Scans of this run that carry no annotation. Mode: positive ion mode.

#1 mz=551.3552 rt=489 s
mz & Int. \\
104.1057 & 3 \\
125.0009 & 2 \\
142.0602 & 2 \\
146.9818 & 2 \\
184.0735 & 22 \\
184.1230 & 1 \\
214.9416 & 2 \\
341.3135 & 4 \\
461.2663 & 3 \\
465.2314 & 2 \\
489.2848 & 6 \\
506.3579 & 3 \\
506.3843 & 2 \\
507.3603 & 2 \\
511.7723 & 1 \\
524.3754 & 5 \\
548.3041 & 11 \\
548.3629 & 13 \\
549.2997 & 3 \\
549.3573 & 3 \\
549.3834 & 3 \\
551.3555 & 100 \\

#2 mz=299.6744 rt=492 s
mz & Int. \\
85.0998 & 14 \\
86.9942 & 10 \\
96.0895 & 9 \\
104.1101 & 9 \\
112.9902 & 12 \\
149.0114 & 11 \\
172.9520 & 10 \\
184.0737 & 42 \\
198.9650 & 19 \\
216.9778 & 14 \\
228.9774 & 12 \\
240.1055 & 15 \\
246.9918 & 9 \\
250.9163 & 7 \\
254.1375 & 7 \\
258.0349 & 7 \\
261.1313 & 7 \\
275.0083 & 8 \\
291.1700 & 78 \\
291.8852 & 11 \\
296.0336 & 8 \\
299.6728 & 100 \\

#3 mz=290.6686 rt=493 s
mz & Int. \\
109.0998 & 52 \\
125.0180 & 57 \\
136.9335 & 89 \\
151.0957 & 50 \\
165.0914 & 48 \\
171.0165 & 77 \\
174.9342 & 66 \\
180.9580 & 55 \\
182.9365 & 80 \\
184.0696 & 100 \\
184.1772 & 45 \\
188.9291 & 48 \\
199.9745 & 57 \\
206.9290 & 48 \\
207.0542 & 48 \\
223.1299 & 68 \\
241.1045 & 45 \\
254.0439 & 50 \\
264.9537 & 45 \\
267.2623 & 68 \\
281.7779 & 84 \\
289.1492 & 57 \\

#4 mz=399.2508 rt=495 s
mz & Int. \\
81.0364 & 2 \\
119.0864 & 11 \\
129.0538 & 2 \\
129.0933 & 4 \\
133.0739 & 2 \\
135.0818 & 3 \\
184.0711 & 7 \\
207.1076 & 2 \\
232.0338 & 3 \\
263.1272 & 4 \\
271.1590 & 3 \\
285.0681 & 3 \\
298.3189 & 4 \\
299.3078 & 2 \\
353.0534 & 3 \\
370.2538 & 2 \\
390.2797 & 2 \\
397.1676 & 2 \\
397.2081 & 4 \\
397.2424 & 3 \\
397.3018 & 3 \\
399.2514 & 100 \\

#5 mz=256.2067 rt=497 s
mz & Int. \\
83.8913 & 10 \\
99.1178 & 8 \\
106.0621 & 8 \\
128.0519 & 11 \\
170.0985 & 6 \\
174.9856 & 6 \\
184.1112 & 14 \\
212.1414 & 20 \\
213.1481 & 11 \\
226.0517 & 7 \\
226.1572 & 33 \\
227.1613 & 8 \\
233.8942 & 6 \\
240.9339 & 11 \\
254.1873 & 36 \\
256.2058 & 100 \\

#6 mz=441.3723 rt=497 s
mz & Int. \\
119.0856 & 15 \\
123.1197 & 22 \\
133.1033 & 26 \\
135.1167 & 29 \\
159.1174 & 17 \\
161.1330 & 16 \\
163.1482 & 16 \\
169.0264 & 15 \\
175.1481 & 19 \\
187.1494 & 15 \\
189.1575 & 16 \\
203.1822 & 19 \\
221.1898 & 19 \\
233.1901 & 19 \\
247.2051 & 27 \\
373.2263 & 16 \\
407.2497 & 18 \\
411.3547 & 19 \\
423.3664 & 26 \\
424.3585 & 24 \\
439.3277 & 17 \\
441.3731 & 100 \\

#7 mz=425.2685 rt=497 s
mz & Int. \\
88.8611 & 14 \\
112.9998 & 34 \\
169.0260 & 74 \\
179.1787 & 5 \\
184.0765 & 12 \\
187.0341 & 15 \\
198.9799 & 5 \\
214.1085 & 5 \\
282.1280 & 5 \\
313.2759 & 100 \\
314.2789 & 14 \\
315.2896 & 7 \\
344.2423 & 5 \\
357.0082 & 6 \\
368.2916 & 5 \\
389.1553 & 5 \\
396.1309 & 6 \\
400.7255 & 5 \\
405.1454 & 5 \\
407.2511 & 32 \\
408.2583 & 8 \\
423.2385 & 5 \\

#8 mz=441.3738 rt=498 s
mz & Int. \\
85.1010 & 15 \\
87.0440 & 15 \\
109.0992 & 25 \\
147.1202 & 17 \\
159.1123 & 14 \\
161.1252 & 19 \\
163.1491 & 23 \\
193.1606 & 22 \\
202.0527 & 14 \\
203.1812 & 42 \\
217.1938 & 15 \\
229.1922 & 17 \\
244.2278 & 15 \\
254.2031 & 15 \\
282.1637 & 14 \\
315.1862 & 32 \\
319.2494 & 14 \\
361.2475 & 15 \\
418.4903 & 15 \\
423.3585 & 36 \\
431.7763 & 15 \\
441.3772 & 100 \\

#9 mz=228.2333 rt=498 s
mz & Int. \\
118.9685 & 6 \\
119.9673 & 6 \\
120.9800 & 6 \\
148.9982 & 5 \\
155.0272 & 10 \\
160.9664 & 7 \\
163.0114 & 12 \\
168.1102 & 11 \\
178.8383 & 11 \\
179.9761 & 5 \\
186.9486 & 7 \\
186.9854 & 14 \\
187.1184 & 8 \\
189.9235 & 5 \\
193.0495 & 5 \\
196.1263 & 15 \\
199.0647 & 9 \\
203.0929 & 6 \\
204.9582 & 6 \\
211.0677 & 11 \\
213.0791 & 7 \\
228.2330 & 100 \\

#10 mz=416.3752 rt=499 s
mz & Int. \\
82.9436 & 8 \\
129.0915 & 96 \\
135.1099 & 5 \\
152.0726 & 7 \\
180.9629 & 6 \\
206.1384 & 7 \\
270.2819 & 6 \\
271.1664 & 10 \\
355.2103 & 9 \\
362.0769 & 5 \\
362.2600 & 5 \\
368.6912 & 5 \\
371.7754 & 6 \\
373.2217 & 9 \\
375.2510 & 5 \\
382.7798 & 5 \\
397.2947 & 7 \\
398.3110 & 7 \\
399.2606 & 5 \\
407.7497 & 6 \\
414.3404 & 5 \\
416.3734 & 100 \\

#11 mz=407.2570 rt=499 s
mz & Int. \\
112.9992 & 13 \\
115.0706 & 9 \\
169.0019 & 9 \\
169.0265 & 100 \\
173.9688 & 9 \\
184.0708 & 7 \\
210.9305 & 9 \\
215.0363 & 10 \\
270.1435 & 7 \\
275.0168 & 11 \\
276.8724 & 7 \\
292.1726 & 11 \\
312.1911 & 8 \\
320.2843 & 11 \\
331.1819 & 8 \\
331.3831 & 7 \\
369.8331 & 7 \\
394.7893 & 18 \\
396.1317 & 7 \\
398.3459 & 7 \\
405.3010 & 8 \\
407.2555 & 19 \\

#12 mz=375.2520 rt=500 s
mz & Int. \\
111.0462 & 7 \\
117.0696 & 8 \\
150.8998 & 6 \\
159.0694 & 5 \\
163.0969 & 7 \\
173.1326 & 5 \\
184.0753 & 7 \\
194.0910 & 9 \\
199.0097 & 9 \\
208.1106 & 5 \\
225.2241 & 5 \\
243.0485 & 5 \\
249.1279 & 8 \\
257.0071 & 7 \\
319.1927 & 6 \\
326.9423 & 5 \\
337.2166 & 8 \\
360.6666 & 9 \\
361.3571 & 8 \\
364.1898 & 6 \\
372.9152 & 7 \\
375.2514 & 100 \\

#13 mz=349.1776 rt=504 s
mz & Int. \\
151.0966 & 12 \\
162.9176 & 9 \\
169.0020 & 10 \\
172.2211 & 6 \\
184.0715 & 74 \\
194.9499 & 12 \\
221.9111 & 12 \\
239.2341 & 10 \\
245.2244 & 6 \\
256.2608 & 6 \\
264.2675 & 23 \\
265.2503 & 7 \\
286.9046 & 7 \\
303.6791 & 7 \\
311.1930 & 6 \\
319.8700 & 7 \\
325.9648 & 7 \\
333.1757 & 6 \\
343.2829 & 18 \\
347.1958 & 15 \\
347.2278 & 14 \\
349.1777 & 100 \\

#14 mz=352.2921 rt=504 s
mz & Int. \\
86.0969 & 5 \\
127.0905 & 7 \\
149.1334 & 9 \\
184.0742 & 100 \\
195.1742 & 5 \\
239.2368 & 7 \\
247.2423 & 6 \\
256.2792 & 7 \\
264.2674 & 77 \\
265.2728 & 12 \\
276.1393 & 5 \\
292.9447 & 8 \\
293.2615 & 6 \\
304.1693 & 5 \\
309.2034 & 9 \\
319.1981 & 6 \\
331.3034 & 8 \\
343.2884 & 23 \\
343.7754 & 6 \\
344.2872 & 11 \\
350.1811 & 11 \\
350.2558 & 8 \\

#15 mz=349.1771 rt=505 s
mz & Int. \\
95.0846 & 8 \\
149.0279 & 15 \\
158.9321 & 10 \\
183.8669 & 10 \\
184.0452 & 15 \\
184.0723 & 85 \\
186.9749 & 8 \\
219.9274 & 14 \\
221.9610 & 12 \\
226.0086 & 10 \\
242.0609 & 9 \\
255.0084 & 8 \\
257.9980 & 13 \\
264.2708 & 47 \\
265.2710 & 28 \\
301.1418 & 10 \\
301.2377 & 13 \\
305.9749 & 8 \\
325.0118 & 8 \\
331.8381 & 11 \\
343.7917 & 8 \\
349.1745 & 100 \\

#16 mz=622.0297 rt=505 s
mz & Int. \\
184.0771 & 4 \\
198.9649 & 3 \\
264.2649 & 4 \\
267.9441 & 6 \\
270.3264 & 3 \\
271.3220 & 3 \\
289.9273 & 3 \\
298.2270 & 4 \\
337.2157 & 4 \\
351.9555 & 4 \\
377.2439 & 4 \\
415.9766 & 5 \\
475.9834 & 10 \\
493.8438 & 5 \\
511.1094 & 3 \\
517.3444 & 3 \\
540.0014 & 8 \\
563.3245 & 5 \\
573.4349 & 3 \\
619.3741 & 8 \\
620.3767 & 3 \\
622.0336 & 100 \\

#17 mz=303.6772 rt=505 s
mz & Int. \\
118.0742 & 17 \\
136.9270 & 16 \\
152.0708 & 86 \\
169.0294 & 26 \\
171.9417 & 14 \\
174.9483 & 13 \\
184.0801 & 22 \\
185.1308 & 14 \\
192.9675 & 17 \\
198.9322 & 17 \\
199.9323 & 17 \\
200.1757 & 21 \\
214.9646 & 22 \\
229.9763 & 25 \\
238.2281 & 24 \\
254.0708 & 15 \\
254.1248 & 23 \\
264.1964 & 100 \\
265.2086 & 15 \\
277.0930 & 14 \\
294.1033 & 18 \\
294.1436 & 17 \\

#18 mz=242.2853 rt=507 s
mz & Int. \\
106.8960 & 13 \\
168.9588 & 8 \\
173.1303 & 9 \\
180.9486 & 5 \\
205.1888 & 16 \\
207.2588 & 6 \\
223.1399 & 9 \\
242.2867 & 100 \\

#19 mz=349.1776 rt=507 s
mz & Int. \\
135.0020 & 7 \\
166.9078 & 7 \\
170.9092 & 7 \\
173.1627 & 10 \\
176.0579 & 7 \\
176.9141 & 10 \\
184.0720 & 60 \\
185.0790 & 8 \\
214.8614 & 10 \\
243.0291 & 10 \\
245.2290 & 9 \\
261.2306 & 9 \\
262.0789 & 10 \\
264.2665 & 44 \\
275.8697 & 9 \\
285.9500 & 7 \\
286.0776 & 11 \\
301.2187 & 9 \\
303.1862 & 10 \\
310.2121 & 11 \\
343.2878 & 44 \\
349.1748 & 100 \\

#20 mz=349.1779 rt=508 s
mz & Int. \\
89.0618 & 8 \\
93.0183 & 9 \\
99.1153 & 7 \\
157.0023 & 11 \\
159.1189 & 6 \\
184.0750 & 51 \\
230.1190 & 6 \\
239.2357 & 8 \\
264.2679 & 54 \\
265.2675 & 7 \\
267.8793 & 8 \\
279.9270 & 8 \\
280.9666 & 6 \\
304.9323 & 6 \\
311.1857 & 9 \\
312.2629 & 7 \\
318.1136 & 8 \\
343.2868 & 21 \\
343.7944 & 9 \\
347.2169 & 7 \\
347.2539 & 10 \\
349.1810 & 100 \\

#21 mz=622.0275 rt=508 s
mz & Int. \\
183.9552 & 6 \\
184.0710 & 7 \\
190.9743 & 5 \\
244.9263 & 5 \\
246.9189 & 9 \\
265.9218 & 5 \\
269.9369 & 7 \\
270.0002 & 5 \\
288.9952 & 5 \\
321.2490 & 6 \\
351.9599 & 7 \\
371.1883 & 5 \\
393.9664 & 6 \\
415.9859 & 5 \\
425.3645 & 5 \\
455.9931 & 5 \\
540.0027 & 11 \\
557.2384 & 5 \\
582.8748 & 6 \\
591.7884 & 5 \\
619.3743 & 7 \\
622.0284 & 100 \\

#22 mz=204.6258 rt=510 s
mz & Int. \\
79.0539 & 4 \\
83.0876 & 4 \\
95.0795 & 6 \\
109.1077 & 5 \\
112.9923 & 4 \\
131.0005 & 7 \\
132.0059 & 4 \\
135.1182 & 7 \\
136.1204 & 5 \\
137.1344 & 6 \\
149.0063 & 21 \\
153.1316 & 6 \\
155.1403 & 5 \\
163.1490 & 5 \\
167.0251 & 11 \\
179.9602 & 4 \\
185.1313 & 5 \\
193.0872 & 7 \\
193.1180 & 100 \\
196.1072 & 7 \\
200.8828 & 4 \\
202.1216 & 11 \\

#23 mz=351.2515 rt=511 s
mz & Int. \\
125.0005 & 5 \\
149.0134 & 4 \\
165.0044 & 2 \\
183.0034 & 3 \\
184.0759 & 30 \\
184.1089 & 3 \\
193.9997 & 3 \\
239.2337 & 5 \\
264.2719 & 21 \\
305.0675 & 3 \\
311.1898 & 4 \\
312.1953 & 3 \\
330.1680 & 3 \\
331.6856 & 3 \\
343.2844 & 17 \\
343.7834 & 9 \\
344.2802 & 3 \\
348.1496 & 5 \\
349.1776 & 15 \\
349.2385 & 7 \\
349.7510 & 6 \\
351.2484 & 100 \\

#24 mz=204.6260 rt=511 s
mz & Int. \\
95.0835 & 22 \\
96.0927 & 17 \\
97.0986 & 8 \\
107.0873 & 13 \\
131.0005 & 45 \\
135.1172 & 12 \\
136.1248 & 9 \\
149.0036 & 11 \\
150.0138 & 12 \\
167.0213 & 36 \\
172.0280 & 8 \\
184.1094 & 26 \\
185.0270 & 9 \\
192.9961 & 16 \\
193.1187 & 100 \\
201.0862 & 11 \\
202.1188 & 21 \\

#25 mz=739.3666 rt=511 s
mz & Int. \\
120.9675 & 1 \\
274.0935 & 2 \\
291.0772 & 1 \\
292.0801 & 1 \\
311.1913 & 3 \\
357.2268 & 1 \\
367.2195 & 2 \\
409.1165 & 1 \\
413.2148 & 2 \\
413.2659 & 2 \\
414.2787 & 1 \\
435.7805 & 1 \\
521.2058 & 1 \\
563.7651 & 2 \\
601.5214 & 5 \\
602.4936 & 3 \\
603.5381 & 2 \\
653.7437 & 1 \\
735.4475 & 1 \\
736.3932 & 1 \\
736.4637 & 2 \\
739.3674 & 100 \\

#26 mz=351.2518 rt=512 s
mz & Int. \\
86.0958 & 15 \\
109.0624 & 7 \\
124.9991 & 8 \\
184.0283 & 7 \\
184.0732 & 100 \\
185.0731 & 10 \\
186.0855 & 7 \\
244.0112 & 7 \\
256.0431 & 9 \\
256.2766 & 7 \\
258.1159 & 8 \\
264.2692 & 100 \\
265.2711 & 17 \\
303.0539 & 7 \\
303.1949 & 7 \\
311.1914 & 9 \\
319.6709 & 7 \\
343.2863 & 43 \\
343.7744 & 8 \\
348.7420 & 7 \\
349.1783 & 12 \\
351.2500 & 94 \\

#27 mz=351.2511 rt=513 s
mz & Int. \\
89.1100 & 4 \\
91.0606 & 5 \\
95.0877 & 4 \\
125.0005 & 6 \\
125.1327 & 5 \\
131.0951 & 4 \\
184.0729 & 100 \\
185.0750 & 8 \\
201.9041 & 4 \\
244.0026 & 5 \\
249.1841 & 5 \\
256.2622 & 12 \\
264.2690 & 50 \\
265.2729 & 13 \\
291.3132 & 5 \\
343.2836 & 25 \\
343.7870 & 13 \\
344.2857 & 6 \\
349.1518 & 4 \\
349.1810 & 6 \\
349.2280 & 4 \\
351.2505 & 93 \\

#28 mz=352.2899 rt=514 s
mz & Int. \\
85.1018 & 3 \\
97.1045 & 2 \\
111.1144 & 3 \\
125.0009 & 6 \\
147.0058 & 3 \\
151.1005 & 2 \\
151.1509 & 2 \\
184.0747 & 100 \\
185.0536 & 2 \\
185.0776 & 6 \\
239.2312 & 3 \\
263.0372 & 3 \\
264.2685 & 54 \\
265.2709 & 5 \\
313.1299 & 2 \\
313.2161 & 2 \\
314.9449 & 3 \\
327.1749 & 3 \\
343.0603 & 4 \\
343.2823 & 10 \\
343.7868 & 8 \\
344.2950 & 11 \\

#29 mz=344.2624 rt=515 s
mz & Int. \\
88.0387 & 6 \\
124.9996 & 5 \\
146.1057 & 5 \\
167.0226 & 5 \\
184.0737 & 100 \\
200.8694 & 5 \\
212.9967 & 8 \\
240.2731 & 6 \\
241.2734 & 6 \\
247.0870 & 6 \\
256.2589 & 9 \\
264.2696 & 45 \\
301.0780 & 6 \\
302.0279 & 5 \\
306.2448 & 8 \\
308.2516 & 7 \\
320.8475 & 5 \\
329.1130 & 9 \\
329.2627 & 7 \\
342.2906 & 6 \\
342.3782 & 6 \\
344.2642 & 55 \\

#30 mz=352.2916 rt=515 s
mz & Int. \\
81.0690 & 6 \\
83.0829 & 4 \\
90.0553 & 3 \\
97.1025 & 4 \\
124.9998 & 8 \\
184.0169 & 4 \\
184.0736 & 100 \\
224.1718 & 4 \\
239.2402 & 4 \\
260.9011 & 5 \\
264.2720 & 59 \\
291.2798 & 4 \\
298.9971 & 4 \\
307.2098 & 4 \\
324.9183 & 4 \\
324.9573 & 5 \\
333.2547 & 6 \\
343.2434 & 4 \\
343.2829 & 31 \\
343.7841 & 18 \\
344.2945 & 7 \\
350.2713 & 7 \\

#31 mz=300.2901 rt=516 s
mz & Int. \\
85.1057 & 8 \\
119.0827 & 6 \\
147.1151 & 5 \\
151.1444 & 5 \\
175.0401 & 5 \\
197.0062 & 5 \\
204.0683 & 5 \\
221.2211 & 6 \\
223.9339 & 5 \\
226.2492 & 6 \\
234.9009 & 9 \\
257.2564 & 5 \\
258.2831 & 7 \\
268.1442 & 5 \\
268.2035 & 5 \\
275.9267 & 9 \\
276.0707 & 4 \\
281.2668 & 5 \\
283.2626 & 6 \\
284.1064 & 5 \\
298.7008 & 5 \\
300.2874 & 100 \\

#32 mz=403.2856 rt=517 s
mz & Int. \\
97.9766 & 9 \\
175.1506 & 9 \\
179.0859 & 11 \\
181.0992 & 9 \\
183.1339 & 9 \\
184.0754 & 24 \\
211.1493 & 9 \\
215.1429 & 9 \\
227.1705 & 10 \\
241.1543 & 16 \\
279.1587 & 11 \\
284.2594 & 9 \\
293.2325 & 14 \\
311.2109 & 9 \\
311.2376 & 22 \\
312.2425 & 14 \\
361.2418 & 10 \\
371.7780 & 16 \\
385.2743 & 11 \\
390.2560 & 13 \\
401.2704 & 22 \\
403.2854 & 100 \\

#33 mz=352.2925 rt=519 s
mz & Int. \\
79.0512 & 4 \\
86.0952 & 8 \\
97.1013 & 4 \\
98.9868 & 4 \\
109.1010 & 5 \\
123.1192 & 4 \\
132.0122 & 3 \\
149.0975 & 3 \\
151.1026 & 5 \\
170.0139 & 4 \\
184.0732 & 100 \\
185.0729 & 4 \\
256.2637 & 3 \\
263.1442 & 4 \\
264.2681 & 68 \\
265.2416 & 4 \\
265.2761 & 16 \\
307.1097 & 6 \\
343.2789 & 15 \\
343.7794 & 7 \\
344.2944 & 4 \\
352.2935 & 4 \\

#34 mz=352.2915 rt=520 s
mz & Int. \\
82.0725 & 3 \\
90.0619 & 4 \\
153.9985 & 3 \\
163.1509 & 10 \\
184.0746 & 100 \\
185.0701 & 5 \\
246.9234 & 4 \\
251.0157 & 3 \\
256.2507 & 4 \\
264.1803 & 5 \\
264.2708 & 53 \\
265.2743 & 12 \\
289.2065 & 3 \\
295.2856 & 4 \\
332.1085 & 4 \\
337.2481 & 3 \\
337.2685 & 4 \\
343.2841 & 9 \\
343.7920 & 9 \\
344.2975 & 3 \\
349.1791 & 4 \\
350.1960 & 3 \\

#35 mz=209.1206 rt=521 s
mz & Int. \\
84.9584 & 28 \\
105.0716 & 12 \\
109.1026 & 10 \\
119.0614 & 9 \\
121.1005 & 10 \\
125.9889 & 9 \\
131.0074 & 14 \\
132.0888 & 10 \\
133.9892 & 9 \\
144.0647 & 14 \\
148.0690 & 13 \\
149.0138 & 20 \\
150.0616 & 12 \\
150.0997 & 16 \\
151.0211 & 11 \\
153.0132 & 13 \\
167.0259 & 25 \\
175.1155 & 11 \\
181.1075 & 9 \\
183.0302 & 11 \\
203.1473 & 15 \\
209.1206 & 100 \\

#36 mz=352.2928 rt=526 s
mz & Int. \\
86.0792 & 5 \\
86.0966 & 10 \\
105.0681 & 4 \\
107.0561 & 6 \\
113.0002 & 4 \\
116.9962 & 4 \\
124.9940 & 4 \\
133.1007 & 3 \\
184.0730 & 100 \\
185.0730 & 6 \\
254.0199 & 4 \\
256.2641 & 4 \\
264.2683 & 68 \\
265.2766 & 6 \\
287.2031 & 7 \\
321.2894 & 4 \\
330.1230 & 4 \\
343.2485 & 5 \\
343.2872 & 19 \\
343.7856 & 6 \\
344.2769 & 3 \\
350.2506 & 4 \\

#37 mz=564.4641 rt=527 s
mz & Int. \\
88.0742 & 3 \\
198.9727 & 2 \\
203.1083 & 3 \\
221.1195 & 3 \\
237.1534 & 3 \\
256.0189 & 2 \\
265.1408 & 3 \\
270.2805 & 21 \\
271.2840 & 8 \\
321.2057 & 16 \\
343.1960 & 2 \\
363.7581 & 2 \\
364.2709 & 3 \\
371.7654 & 3 \\
374.7348 & 2 \\
380.2815 & 2 \\
398.2601 & 4 \\
560.9015 & 4 \\
561.3148 & 3 \\
561.3990 & 4 \\
562.8996 & 3 \\
564.4637 & 100 \\

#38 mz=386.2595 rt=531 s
mz & Int. \\
123.1146 & 3 \\
131.0029 & 15 \\
149.0112 & 9 \\
167.0220 & 8 \\
176.1004 & 4 \\
184.0765 & 4 \\
193.0011 & 4 \\
206.1212 & 4 \\
208.1193 & 4 \\
209.1190 & 5 \\
211.0918 & 4 \\
217.0223 & 4 \\
263.2196 & 4 \\
329.1964 & 7 \\
337.2043 & 16 \\
341.1792 & 4 \\
343.1986 & 5 \\
359.1942 & 4 \\
370.2688 & 5 \\
374.1816 & 4 \\
384.3585 & 4 \\
386.2578 & 100 \\

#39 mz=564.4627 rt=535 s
mz & Int. \\
99.1159 & 1 \\
173.0659 & 2 \\
176.1142 & 2 \\
198.9709 & 1 \\
203.1086 & 2 \\
221.1129 & 2 \\
265.1451 & 3 \\
270.2820 & 30 \\
271.2837 & 6 \\
307.3033 & 1 \\
321.2135 & 9 \\
322.2245 & 1 \\
340.9366 & 2 \\
398.7775 & 1 \\
423.2647 & 2 \\
445.2848 & 3 \\
469.2766 & 2 \\
492.2722 & 2 \\
504.8329 & 1 \\
533.7061 & 1 \\
562.4135 & 1 \\
564.4630 & 100 \\

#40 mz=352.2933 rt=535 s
mz & Int. \\
85.1012 & 4 \\
86.0972 & 7 \\
88.0738 & 4 \\
95.0876 & 4 \\
121.0955 & 4 \\
125.0004 & 16 \\
163.1461 & 5 \\
184.0746 & 100 \\
185.0778 & 10 \\
235.0736 & 4 \\
256.2671 & 7 \\
264.2699 & 70 \\
265.2722 & 25 \\
285.1707 & 5 \\
303.1828 & 7 \\
308.2440 & 5 \\
329.0848 & 5 \\
333.2243 & 4 \\
343.2860 & 27 \\
343.7921 & 11 \\
350.2404 & 4 \\
350.7472 & 4 \\

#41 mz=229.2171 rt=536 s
mz & Int. \\
83.0872 & 11 \\
89.0577 & 6 \\
96.0897 & 9 \\
101.0671 & 15 \\
103.0764 & 9 \\
114.9775 & 9 \\
120.9766 & 10 \\
130.9843 & 8 \\
139.9946 & 8 \\
148.9599 & 8 \\
149.0180 & 14 \\
163.9634 & 7 \\
168.9879 & 8 \\
176.0445 & 10 \\
204.9658 & 21 \\
207.1429 & 10 \\
208.1162 & 5 \\
209.1925 & 8 \\
229.2204 & 100 \\

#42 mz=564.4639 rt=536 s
mz & Int. \\
86.0958 & 1 \\
128.0413 & 2 \\
140.0237 & 2 \\
209.0826 & 2 \\
238.1679 & 2 \\
264.2644 & 2 \\
265.1564 & 1 \\
270.2804 & 35 \\
271.2831 & 3 \\
321.2051 & 4 \\
341.1861 & 2 \\
423.3521 & 2 \\
435.2467 & 2 \\
439.7859 & 2 \\
452.8824 & 2 \\
478.3257 & 2 \\
504.3478 & 2 \\
514.1818 & 2 \\
518.1769 & 2 \\
546.7048 & 2 \\
561.9276 & 2 \\
564.4648 & 100 \\

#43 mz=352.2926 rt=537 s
mz & Int. \\
75.0264 & 4 \\
85.0996 & 4 \\
111.0531 & 5 \\
165.0149 & 5 \\
184.0730 & 100 \\
185.0894 & 7 \\
186.0814 & 6 \\
211.1138 & 6 \\
239.2317 & 6 \\
245.2141 & 6 \\
256.2632 & 13 \\
264.2695 & 61 \\
265.2790 & 14 \\
303.1932 & 12 \\
304.1881 & 9 \\
315.2538 & 6 \\
331.3048 & 7 \\
343.2895 & 26 \\
343.7867 & 20 \\
344.2804 & 5 \\
350.1917 & 7 \\
350.2674 & 12 \\

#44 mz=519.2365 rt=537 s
mz & Int. \\
144.0657 & 6 \\
177.0204 & 3 \\
184.0705 & 11 \\
211.1459 & 4 \\
215.1499 & 4 \\
264.2707 & 3 \\
279.7970 & 4 \\
335.1635 & 6 \\
377.2764 & 5 \\
380.7656 & 4 \\
388.2460 & 3 \\
389.2628 & 4 \\
395.8311 & 3 \\
401.7523 & 3 \\
413.2318 & 3 \\
417.2045 & 4 \\
449.2006 & 3 \\
453.2341 & 4 \\
468.3546 & 4 \\
513.2959 & 3 \\
517.2764 & 4 \\
519.2343 & 100 \\

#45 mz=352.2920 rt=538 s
mz & Int. \\
95.0869 & 5 \\
99.0625 & 4 \\
125.0014 & 6 \\
184.0751 & 100 \\
185.0787 & 9 \\
219.1355 & 4 \\
228.0267 & 3 \\
239.2327 & 6 \\
256.2640 & 7 \\
264.2249 & 3 \\
264.2716 & 46 \\
265.2689 & 8 \\
278.2111 & 3 \\
294.1615 & 3 \\
303.1837 & 22 \\
304.1848 & 4 \\
309.3675 & 5 \\
331.1881 & 3 \\
331.3137 & 3 \\
340.2047 & 4 \\
343.2891 & 13 \\
343.7923 & 5 \\

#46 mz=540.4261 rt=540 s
mz & Int. \\
140.0699 & 1 \\
154.1020 & 2 \\
155.1086 & 2 \\
169.0852 & 15 \\
170.0887 & 1 \\
197.0797 & 3 \\
223.1943 & 1 \\
247.0613 & 1 \\
270.2818 & 39 \\
271.2828 & 6 \\
297.1742 & 2 \\
385.7669 & 2 \\
389.7894 & 1 \\
396.3543 & 2 \\
406.1863 & 1 \\
417.3002 & 1 \\
446.6881 & 1 \\
478.3215 & 2 \\
482.8671 & 1 \\
509.9984 & 2 \\
538.4620 & 1 \\
540.4260 & 100 \\

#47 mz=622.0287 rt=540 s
mz & Int. \\
177.1314 & 5 \\
203.9381 & 5 \\
243.9364 & 8 \\
289.9428 & 11 \\
298.3509 & 5 \\
309.9616 & 5 \\
371.2736 & 5 \\
371.9727 & 6 \\
380.2701 & 7 \\
391.9810 & 5 \\
393.0265 & 6 \\
393.2272 & 5 \\
413.9795 & 6 \\
435.7603 & 6 \\
459.0497 & 6 \\
477.9853 & 8 \\
510.3726 & 7 \\
511.3803 & 6 \\
531.3917 & 6 \\
541.0117 & 5 \\
602.3577 & 6 \\
622.0345 & 100 \\

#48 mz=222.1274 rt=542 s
mz & Int. \\
81.0671 & 8 \\
91.0560 & 13 \\
117.0677 & 8 \\
131.0867 & 13 \\
133.0994 & 10 \\
149.0080 & 13 \\
150.9715 & 10 \\
155.9357 & 11 \\
163.0436 & 15 \\
163.1530 & 9 \\
167.0224 & 9 \\
177.1028 & 13 \\
177.9614 & 12 \\
182.9486 & 13 \\
188.1088 & 10 \\
190.0486 & 15 \\
201.9675 & 9 \\
203.0685 & 11 \\
205.0416 & 13 \\
209.0827 & 7 \\
216.8704 & 9 \\
222.1259 & 100 \\

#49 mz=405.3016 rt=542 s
mz & Int. \\
112.9988 & 10 \\
119.0818 & 11 \\
133.1046 & 14 \\
159.1192 & 17 \\
177.0651 & 12 \\
184.0719 & 14 \\
201.1586 & 9 \\
237.1874 & 13 \\
257.1089 & 11 \\
269.1236 & 12 \\
309.2109 & 15 \\
313.2238 & 11 \\
313.2476 & 12 \\
314.2510 & 13 \\
317.1770 & 13 \\
323.2260 & 14 \\
329.1276 & 11 \\
335.1937 & 15 \\
364.2298 & 12 \\
402.7664 & 12 \\
403.2811 & 18 \\
405.2985 & 100 \\

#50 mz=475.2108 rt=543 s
mz & Int. \\
97.1020 & 7 \\
111.1142 & 10 \\
113.0560 & 8 \\
167.8517 & 7 \\
172.0633 & 8 \\
210.0891 & 6 \\
219.9994 & 7 \\
256.9844 & 8 \\
278.2497 & 7 \\
286.1267 & 7 \\
305.0937 & 7 \\
309.1393 & 9 \\
363.1623 & 7 \\
391.1013 & 7 \\
408.7454 & 7 \\
417.7333 & 8 \\
435.7563 & 15 \\
443.2272 & 7 \\
448.2146 & 7 \\
456.0264 & 7 \\
456.0625 & 11 \\
475.2086 & 100 \\

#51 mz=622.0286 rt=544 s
mz & Int. \\
151.1519 & 4 \\
184.0534 & 4 \\
217.2036 & 7 \\
243.9389 & 4 \\
248.9257 & 5 \\
274.9349 & 4 \\
284.2378 & 4 \\
287.9385 & 4 \\
288.9249 & 4 \\
291.9429 & 5 \\
327.9388 & 5 \\
331.9636 & 5 \\
387.2243 & 5 \\
395.9195 & 4 \\
415.9822 & 6 \\
433.6927 & 5 \\
454.1782 & 6 \\
477.9898 & 5 \\
540.0040 & 7 \\
558.0229 & 6 \\
618.9113 & 5 \\
622.0287 & 100 \\

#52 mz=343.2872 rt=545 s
mz & Int. \\
75.0472 & 10 \\
97.1017 & 9 \\
110.1085 & 9 \\
125.0003 & 12 \\
129.0669 & 8 \\
143.0840 & 8 \\
157.0808 & 14 \\
163.0722 & 9 \\
179.1075 & 9 \\
184.0738 & 100 \\
186.0846 & 9 \\
214.1731 & 10 \\
216.8874 & 12 \\
225.0135 & 9 \\
242.9946 & 11 \\
247.2038 & 9 \\
264.2692 & 41 \\
265.2660 & 12 \\
282.2756 & 10 \\
312.8578 & 10 \\
341.2636 & 26 \\
343.2893 & 13 \\

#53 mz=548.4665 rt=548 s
mz & Int. \\
104.1013 & 2 \\
124.9999 & 1 \\
184.0736 & 14 \\
203.1452 & 2 \\
219.1767 & 27 \\
220.1775 & 3 \\
256.2638 & 2 \\
270.2810 & 25 \\
271.2812 & 6 \\
272.2804 & 2 \\
288.2966 & 4 \\
304.2054 & 2 \\
305.2087 & 1 \\
455.0190 & 1 \\
506.2563 & 1 \\
526.9681 & 1 \\
539.4922 & 2 \\
545.8962 & 4 \\
546.3920 & 2 \\
546.4525 & 3 \\
546.8928 & 3 \\
548.4691 & 100 \\

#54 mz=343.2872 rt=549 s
mz & Int. \\
86.0980 & 13 \\
109.0982 & 10 \\
116.9811 & 12 \\
116.9949 & 12 \\
118.9135 & 10 \\
184.0732 & 100 \\
199.1411 & 9 \\
235.1939 & 16 \\
239.2437 & 10 \\
247.9832 & 14 \\
256.0060 & 12 \\
264.2737 & 52 \\
265.2742 & 13 \\
295.1671 & 11 \\
296.9850 & 14 \\
298.1852 & 12 \\
314.2084 & 11 \\
314.9121 & 13 \\
325.2734 & 12 \\
341.2171 & 19 \\
341.2700 & 27 \\
341.3062 & 9 \\

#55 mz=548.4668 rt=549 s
mz & Int. \\
104.1088 & 7 \\
125.0022 & 3 \\
184.0740 & 17 \\
203.1452 & 7 \\
219.1759 & 32 \\
220.1790 & 5 \\
258.1103 & 2 \\
270.2813 & 41 \\
271.2803 & 9 \\
288.2835 & 2 \\
294.1624 & 2 \\
301.0067 & 1 \\
305.2143 & 2 \\
330.2196 & 1 \\
465.3126 & 2 \\
522.9836 & 1 \\
535.3881 & 2 \\
539.5168 & 2 \\
545.8911 & 3 \\
546.3898 & 2 \\
546.4411 & 2 \\
548.4666 & 100 \\

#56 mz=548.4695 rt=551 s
mz & Int. \\
104.1063 & 3 \\
119.0877 & 2 \\
124.9988 & 1 \\
184.0733 & 14 \\
185.0909 & 1 \\
203.1449 & 2 \\
219.1375 & 2 \\
219.1756 & 28 \\
220.1772 & 3 \\
258.1124 & 1 \\
270.2804 & 34 \\
271.2846 & 8 \\
288.2997 & 3 \\
289.2881 & 1 \\
311.1902 & 3 \\
329.2023 & 3 \\
369.3681 & 1 \\
493.4083 & 1 \\
524.7684 & 1 \\
534.3483 & 1 \\
534.3880 & 1 \\
548.4680 & 100 \\

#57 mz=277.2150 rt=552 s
mz & Int. \\
122.1014 & 19 \\
122.9038 & 23 \\
130.9320 & 14 \\
130.9950 & 17 \\
151.0634 & 100 \\
163.1427 & 12 \\
164.1448 & 11 \\
166.0514 & 21 \\
166.0892 & 76 \\
167.0216 & 12 \\
174.9028 & 21 \\
205.0278 & 11 \\
206.0671 & 12 \\
210.1336 & 16 \\
210.9184 & 20 \\
211.9643 & 14 \\
231.9677 & 15 \\
236.9587 & 13 \\
252.9471 & 15 \\
257.0785 & 18 \\
275.2501 & 12 \\
277.2180 & 50 \\

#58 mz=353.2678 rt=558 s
mz & Int. \\
86.0989 & 1 \\
97.0994 & 1 \\
166.0641 & 1 \\
184.0720 & 9 \\
191.0639 & 1 \\
259.0922 & 1 \\
261.0822 & 1 \\
264.2681 & 9 \\
265.2756 & 1 \\
276.3263 & 1 \\
311.1897 & 1 \\
333.2911 & 1 \\
343.2474 & 2 \\
343.2884 & 2 \\
348.8465 & 1 \\
349.3089 & 1 \\
350.2457 & 1 \\
351.1179 & 1 \\
351.1666 & 2 \\
351.2272 & 46 \\
353.2650 & 100 \\

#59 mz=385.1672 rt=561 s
mz & Int. \\
140.9839 & 46 \\
142.9954 & 20 \\
157.0168 & 22 \\
165.0215 & 38 \\
167.0010 & 23 \\
174.9931 & 22 \\
176.9871 & 24 \\
189.0066 & 87 \\
191.0019 & 46 \\
193.0085 & 20 \\
199.0003 & 35 \\
203.0230 & 29 \\
211.0256 & 42 \\
213.0039 & 24 \\
217.0137 & 19 \\
225.0066 & 29 \\
227.0241 & 28 \\
229.0280 & 24 \\
237.0408 & 32 \\
245.0817 & 22 \\
383.1690 & 70 \\
385.1720 & 100 \\

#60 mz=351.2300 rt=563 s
mz & Int. \\
95.0870 & 7 \\
112.9921 & 6 \\
121.0791 & 7 \\
121.1012 & 5 \\
123.0545 & 7 \\
131.0845 & 8 \\
165.0670 & 7 \\
176.1458 & 5 \\
184.0731 & 65 \\
221.1730 & 5 \\
227.1962 & 5 \\
256.2675 & 6 \\
264.2716 & 34 \\
265.2632 & 6 \\
287.6812 & 5 \\
293.1890 & 6 \\
302.1551 & 6 \\
311.2220 & 5 \\
313.1963 & 7 \\
322.1625 & 6 \\
343.7887 & 6 \\
351.2349 & 100 \\

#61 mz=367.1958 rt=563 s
mz & Int. \\
105.0452 & 6 \\
127.1107 & 8 \\
130.0774 & 6 \\
131.0878 & 9 \\
136.9263 & 6 \\
171.0366 & 8 \\
173.1338 & 6 \\
191.0440 & 6 \\
215.0629 & 6 \\
219.0690 & 10 \\
229.0663 & 8 \\
245.1583 & 7 \\
251.1107 & 7 \\
264.2708 & 14 \\
265.2727 & 8 \\
307.9444 & 7 \\
311.2844 & 6 \\
320.1804 & 6 \\
339.2396 & 6 \\
348.2691 & 6 \\
365.1354 & 19 \\
367.1969 & 100 \\

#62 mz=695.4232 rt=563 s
mz & Int. \\
125.0015 & 6 \\
184.0741 & 42 \\
219.1760 & 7 \\
265.7522 & 9 \\
337.1114 & 7 \\
367.1950 & 100 \\
368.1279 & 6 \\
368.1963 & 26 \\
371.2753 & 9 \\
371.7659 & 13 \\
387.1586 & 7 \\
535.3809 & 16 \\
535.8871 & 11 \\
564.3094 & 5 \\
583.8412 & 7 \\
639.5338 & 6 \\
641.3237 & 6 \\
692.4647 & 12 \\
692.5189 & 20 \\
692.5731 & 7 \\
693.5257 & 8 \\
695.4173 & 59 \\

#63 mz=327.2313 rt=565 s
mz & Int. \\
79.0583 & 9 \\
90.0571 & 5 \\
129.0721 & 6 \\
139.1055 & 6 \\
151.1506 & 6 \\
159.0712 & 6 \\
169.1261 & 5 \\
171.1180 & 6 \\
175.1506 & 8 \\
177.1275 & 5 \\
215.9026 & 7 \\
238.1150 & 5 \\
251.1223 & 6 \\
267.8689 & 5 \\
282.2279 & 5 \\
284.9058 & 4 \\
284.9773 & 5 \\
302.9184 & 6 \\
304.3263 & 5 \\
317.6879 & 6 \\
325.2747 & 8 \\
327.2330 & 100 \\

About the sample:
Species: Mus musculus
Instrument: Bruker impact HD (Q-TOF)
Preparation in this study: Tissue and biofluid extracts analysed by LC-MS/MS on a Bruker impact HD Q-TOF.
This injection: treatment: poly(I:C) (maternal immune stimulation); material: fetal intestine; time: embryonic day 17.5
Data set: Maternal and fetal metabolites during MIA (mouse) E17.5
